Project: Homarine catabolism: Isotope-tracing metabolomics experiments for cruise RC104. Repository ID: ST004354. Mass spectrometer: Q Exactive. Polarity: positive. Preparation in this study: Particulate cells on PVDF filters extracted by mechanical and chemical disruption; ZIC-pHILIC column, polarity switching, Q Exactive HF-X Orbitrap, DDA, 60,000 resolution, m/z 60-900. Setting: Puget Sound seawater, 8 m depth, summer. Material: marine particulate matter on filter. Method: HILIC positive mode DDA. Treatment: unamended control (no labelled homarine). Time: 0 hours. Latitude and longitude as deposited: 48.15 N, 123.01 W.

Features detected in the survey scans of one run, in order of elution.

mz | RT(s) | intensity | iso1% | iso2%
454.842 | 1490 | 5.1e4 | - | -
360.884 | 1490 | 4.8e4 | - | -
697.321 | 1490 | 4.5e4 | - | -
335.914 | 1491 | 6.1e4 | - | -
728.821 | 1491 | 5.5e4 | - | -
426.849 | 1491 | 5.3e4 | - | -
128.932 | 1492 | 4.6e4 | - | -
124.044 | 1493 | 7.1e4 | - | -
214.940 | 1493 | 5.1e4 | - | -
497.855 | 1494 | 1.2e5 | - | -
119.082 | 1495 | 3.7e5 | - | -
101.071 | 1495 | 2.6e5 | - | -
128.935 | 1495 | 7.6e4 | - | -
484.895 | 1495 | 6.4e4 | - | -
605.792 | 1495 | 5.5e4 | - | -
86.080 | 1495 | 4.9e4 | - | -
